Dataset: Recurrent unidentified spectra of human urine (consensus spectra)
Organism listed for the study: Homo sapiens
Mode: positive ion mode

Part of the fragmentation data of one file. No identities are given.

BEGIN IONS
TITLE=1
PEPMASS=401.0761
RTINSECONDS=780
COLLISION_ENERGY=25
207.138 3
225.044 23
225.111 6
225.148 3
225.160 4
243.054 100
261.065 19
285.065 7
341.055 5
401.077 4
END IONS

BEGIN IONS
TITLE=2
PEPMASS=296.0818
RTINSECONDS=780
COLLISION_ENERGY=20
208.014 5
211.065 9
213.044 9
229.075 6
232.928 2
252.041 9
255.054 25
273.030 2
273.065 100
291.076 21
END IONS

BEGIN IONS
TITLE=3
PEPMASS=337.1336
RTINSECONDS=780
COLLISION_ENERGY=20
249.117 100
273.065 4
END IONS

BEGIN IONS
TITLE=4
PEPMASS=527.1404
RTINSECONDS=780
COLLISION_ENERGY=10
351.108 10
527.140 100
END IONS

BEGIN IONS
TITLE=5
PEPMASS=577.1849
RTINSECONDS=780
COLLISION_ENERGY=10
401.153 1
577.185 100
END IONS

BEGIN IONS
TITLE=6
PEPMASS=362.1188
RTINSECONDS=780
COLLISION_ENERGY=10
169.122 1
204.102 5
344.106 1
362.119 100
END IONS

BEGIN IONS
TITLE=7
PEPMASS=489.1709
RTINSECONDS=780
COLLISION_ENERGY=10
429.233 7
430.236 1
489.171 100
END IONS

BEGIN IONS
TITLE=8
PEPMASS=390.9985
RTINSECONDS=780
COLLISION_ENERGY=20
144.043 90
145.047 6
149.022 11
151.074 2
162.054 5
167.033 3
179.069 3
179.106 3
197.080 2
209.055 4
214.122 6
214.143 3
215.031 5
231.053 4
242.997 6
256.976 39
257.983 7
258.992 3
269.984 5
274.987 100
275.993 18
278.982 3
282.992 15
285.981 2
286.987 9
287.995 6
292.997 18
294.005 5
303.991 3
304.998 14
306.004 3
311.995 3
315.069 3
316.013 2
332.992 3
373.996 5
END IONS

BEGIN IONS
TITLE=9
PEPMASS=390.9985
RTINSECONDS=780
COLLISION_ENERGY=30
144.044 100
145.047 6
149.022 7
214.122 5
216.137 3
231.053 3
242.997 9
256.976 30
257.984 7
258.992 2
269.984 5
274.987 15
275.994 4
282.992 5
285.981 2
286.987 3
END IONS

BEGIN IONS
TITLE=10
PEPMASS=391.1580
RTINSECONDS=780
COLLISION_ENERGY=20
149.023 2
215.053 1
333.152 1
363.163 1
373.090 1
391.158 100
END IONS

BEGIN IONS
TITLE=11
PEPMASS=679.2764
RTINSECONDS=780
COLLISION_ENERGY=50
104.992 5
107.008 6
111.042 7
131.008 10
142.982 6
151.034 25
187.008 16
193.045 8
193.065 6
195.061 45
199.094 8
211.008 6
213.024 13
221.076 12
237.071 13
239.087 84
243.120 33
265.102 31
281.097 6
283.113 58
287.147 46
309.129 36
327.139 18
331.172 17
353.154 9
371.165 9
375.199 5
415.192 12
419.225 6
437.235 5
459.218 6
463.252 7
481.262 100
503.243 9
509.256 8
523.273 8
END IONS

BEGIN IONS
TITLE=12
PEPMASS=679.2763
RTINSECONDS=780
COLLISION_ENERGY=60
62.982 17
104.993 19
107.008 30
111.042 17
112.049 9
116.966 9
127.037 12
131.008 48
142.982 19
149.019 22
151.034 98
155.068 16
168.997 13
171.063 12
177.050 14
187.008 16
193.045 31
195.061 87
199.094 19
213.024 10
215.089 10
221.076 20
237.071 28
239.087 100
243.120 56
259.115 8
265.102 32
283.113 47
287.147 64
309.128 16
327.139 10
331.173 28
375.199 8
419.225 8
463.251 13
481.262 69
END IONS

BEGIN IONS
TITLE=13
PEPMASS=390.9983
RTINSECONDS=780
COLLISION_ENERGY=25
144.044 100
145.047 6
149.022 8
162.054 3
209.055 3
214.122 6
214.143 2
215.031 2
216.138 3
231.053 4
242.997 8
256.977 40
257.984 9
258.992 3
269.984 6
274.987 37
275.994 10
282.992 9
285.981 4
286.987 6
287.995 3
292.997 5
294.005 2
304.998 6
END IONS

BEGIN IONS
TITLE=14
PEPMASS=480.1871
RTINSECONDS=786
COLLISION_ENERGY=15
203.070 11
304.155 34
379.103 2
480.187 100
END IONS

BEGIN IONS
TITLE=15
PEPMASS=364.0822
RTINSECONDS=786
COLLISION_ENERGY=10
55.066 3
88.039 3
100.857 2
149.967 2
153.128 3
171.102 2
178.226 4
193.889 2
241.090 3
251.035 12
257.139 3
259.100 4
260.984 1
264.066 46
282.077 7
304.050 34
322.060 52
323.021 21
323.042 4
323.061 3
324.063 3
340.071 4
341.031 10
341.053 3
341.093 4
346.132 4
346.166 3
364.082 100
END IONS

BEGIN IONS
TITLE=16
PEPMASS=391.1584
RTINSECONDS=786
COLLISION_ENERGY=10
149.024 2
167.034 1
195.123 1
391.158 100
END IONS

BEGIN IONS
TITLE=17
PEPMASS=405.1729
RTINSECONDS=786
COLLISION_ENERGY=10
125.955 1
169.122 2
192.065 1
211.132 1
211.168 1
229.049 3
229.081 2
229.107 9
229.141 9
237.972 1
274.989 1
284.202 1
310.859 1
322.895 1
345.153 1
355.847 1
359.059 1
364.050 1
364.420 1
396.285 1
405.172 100
END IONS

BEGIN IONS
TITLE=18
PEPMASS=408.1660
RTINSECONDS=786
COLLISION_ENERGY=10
142.150 2
167.876 2
187.112 7
214.130 3
215.889 3
232.097 4
232.134 100
233.082 3
299.212 3
304.121 2
322.005 2
376.813 2
390.074 9
408.167 34
END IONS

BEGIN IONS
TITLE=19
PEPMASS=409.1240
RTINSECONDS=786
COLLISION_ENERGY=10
56.078 2
84.016 1
127.016 2
160.801 2
180.113 1
199.157 2
211.135 2
215.081 65
233.080 6
233.092 11
233.117 2
315.208 3
367.402 2
368.983 3
380.996 2
409.124 100
END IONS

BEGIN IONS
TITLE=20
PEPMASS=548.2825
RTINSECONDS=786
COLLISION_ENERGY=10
77.110 3
105.883 5
109.918 3
151.106 3
225.014 6
226.821 5
234.213 6
369.971 5
403.254 6
418.701 6
434.447 5
436.329 5
497.505 5
548.283 100
END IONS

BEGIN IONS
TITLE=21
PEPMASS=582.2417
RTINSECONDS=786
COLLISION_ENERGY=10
97.091 5
109.910 3
128.105 3
128.160 3
156.944 4
246.770 5
337.167 5
417.162 32
511.775 5
556.985 5
582.241 100
END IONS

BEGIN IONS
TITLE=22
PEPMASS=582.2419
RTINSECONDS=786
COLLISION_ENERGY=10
113.965 4
178.225 6
203.255 4
206.221 5
219.195 4
337.241 4
351.138 4
380.182 5
417.162 23
530.511 4
533.865 2
574.483 5
582.242 100
END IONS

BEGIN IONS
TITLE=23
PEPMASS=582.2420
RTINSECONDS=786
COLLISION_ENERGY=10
72.925 3
108.106 2
123.100 2
144.131 3
178.227 4
252.219 3
317.012 2
320.194 3
327.955 3
380.184 4
389.168 3
399.153 3
411.068 3
411.097 2
417.162 30
582.241 100
END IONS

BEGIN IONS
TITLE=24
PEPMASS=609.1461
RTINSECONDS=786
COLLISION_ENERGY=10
53.047 1
55.086 2
161.137 1
178.227 3
181.071 2
303.984 2
334.012 2
356.786 2
405.244 2
411.332 2
418.184 2
447.093 40
460.531 2
462.250 2
527.261 1
546.458 2
584.762 2
598.216 2
609.146 100
END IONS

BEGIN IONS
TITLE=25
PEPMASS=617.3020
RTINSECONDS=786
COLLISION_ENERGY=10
52.920 4
100.968 4
133.086 4
134.860 4
166.001 4
177.112 6
221.138 4
285.106 3
286.983 3
398.773 4
407.320 4
414.946 4
451.544 4
452.707 3
458.483 4
459.280 100
474.307 3
556.321 4
560.896 3
579.297 3
594.758 3
END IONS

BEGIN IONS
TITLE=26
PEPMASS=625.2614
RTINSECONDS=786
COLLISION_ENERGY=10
53.000 1
113.073 2
172.046 2
215.120 2
258.267 2
295.937 2
308.061 2
321.210 2
344.085 1
399.477 2
413.082 2
419.322 2
436.961 2
453.198 2
479.690 2
579.385 2
625.261 100
END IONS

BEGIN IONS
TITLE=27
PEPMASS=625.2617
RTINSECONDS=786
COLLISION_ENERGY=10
54.072 2
82.089 2
110.080 3
123.937 1
152.112 3
178.227 7
208.818 2
232.167 3
454.765 3
534.080 3
534.130 3
597.103 2
625.262 100
END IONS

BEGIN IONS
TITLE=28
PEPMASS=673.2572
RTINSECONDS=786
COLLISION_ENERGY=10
65.002 3
166.134 3
387.456 4
396.928 2
434.793 3
441.534 3
465.818 4
467.700 3
497.237 4
505.006 3
527.104 3
601.551 3
644.654 4
656.576 4
670.755 3
673.262 100
END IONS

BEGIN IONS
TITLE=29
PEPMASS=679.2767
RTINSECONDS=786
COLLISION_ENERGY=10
53.023 2
55.043 1
117.976 2
143.916 1
187.242 2
193.905 1
266.024 1
279.099 1
403.832 1
459.281 2
460.283 3
460.344 2
483.238 2
503.245 2
639.583 2
643.203 2
659.270 2
679.278 100
END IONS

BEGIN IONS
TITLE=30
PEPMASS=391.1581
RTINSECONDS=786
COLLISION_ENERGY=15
149.024 2
167.034 1
195.123 1
391.158 100
END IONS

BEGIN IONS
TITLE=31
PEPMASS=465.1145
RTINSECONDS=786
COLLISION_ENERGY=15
56.080 4
63.054 4
108.018 2
116.110 2
148.144 4
178.227 4
222.087 4
229.049 100
232.838 4
289.141 5
369.452 3
386.869 4
405.082 60
419.043 5
437.054 4
447.128 4
END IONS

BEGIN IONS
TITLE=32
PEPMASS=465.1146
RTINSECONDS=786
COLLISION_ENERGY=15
88.896 2
166.935 2
177.052 2
229.050 100
289.070 6
289.106 3
289.142 3
311.196 2
312.028 2
320.968 2
326.195 2
331.050 3
347.049 2
349.059 2
359.044 8
360.187 2
367.931 2
377.056 7
378.025 2
398.327 2
405.082 53
423.197 2
437.077 3
437.728 2
END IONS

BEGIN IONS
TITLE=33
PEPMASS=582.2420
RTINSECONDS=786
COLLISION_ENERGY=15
57.000 3
63.079 6
71.104 6
79.078 6
85.068 6
159.797 4
163.957 7
178.226 13
200.998 6
208.962 5
306.887 3
371.155 9
380.183 15
386.327 6
389.167 26
399.151 18
417.162 100
476.001 6
476.457 6
504.076 6
582.240 67
END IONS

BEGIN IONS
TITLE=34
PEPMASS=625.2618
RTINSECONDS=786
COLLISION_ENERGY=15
187.137 2
260.934 2
310.039 3
321.355 2
331.856 2
343.726 2
400.181 2
405.357 2
449.229 27
494.485 2
511.079 2
584.719 2
625.261 100
END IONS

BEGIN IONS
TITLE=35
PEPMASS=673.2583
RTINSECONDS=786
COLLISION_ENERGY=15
67.050 2
73.961 1
121.099 2
143.087 2
160.983 3
168.143 3
283.906 2
324.859 3
329.662 2
349.914 3
497.234 11
571.531 3
584.865 3
610.719 2
666.364 3
673.261 100
END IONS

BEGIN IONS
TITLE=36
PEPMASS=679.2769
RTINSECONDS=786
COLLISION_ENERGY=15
88.024 1
111.014 1
129.013 2
152.992 2
178.214 3
234.829 1
307.928 1
359.874 1
412.870 1
427.661 2
443.800 1
451.553 2
459.279 2
460.284 2
469.273 1
477.681 2
481.776 1
483.239 6
521.208 4
527.811 1
537.047 1
544.641 2
576.711 1
604.025 1
679.277 100
END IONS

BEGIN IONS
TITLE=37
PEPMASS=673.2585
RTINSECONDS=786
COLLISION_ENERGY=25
50.987 3
114.066 4
117.874 3
178.227 11
231.015 3
290.101 3
291.328 3
308.932 3
453.201 5
497.233 100
516.630 3
589.769 3
598.938 3
650.091 3
655.249 6
673.261 41
END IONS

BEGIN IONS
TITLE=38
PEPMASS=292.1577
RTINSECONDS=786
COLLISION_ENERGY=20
120.047 4
133.100 6
135.043 2
137.059 4
144.044 4
151.111 10
169.122 8
179.106 18
187.078 5
197.117 14
206.997 3
211.078 3
215.127 44
216.131 2
223.976 7
225.008 4
225.992 3
227.022 5
229.089 21
232.928 2
248.022 2
248.913 2
250.987 4
257.120 2
266.070 3
268.996 3
269.118 4
269.981 4
275.131 100
276.134 7
292.157 10
END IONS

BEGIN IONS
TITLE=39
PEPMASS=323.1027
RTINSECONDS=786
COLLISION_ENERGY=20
233.070 5
241.109 3
252.031 5
259.118 4
260.103 3
263.087 3
277.026 3
277.096 100
295.170 5
297.092 4
END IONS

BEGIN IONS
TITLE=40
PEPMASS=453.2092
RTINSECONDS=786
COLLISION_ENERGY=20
56.954 1
100.087 1
171.221 2
178.227 3
178.979 1
219.759 1
237.779 2
237.797 1
277.142 20
294.798 1
304.719 1
391.858 1
408.264 2
408.394 1
436.504 1
453.210 100
END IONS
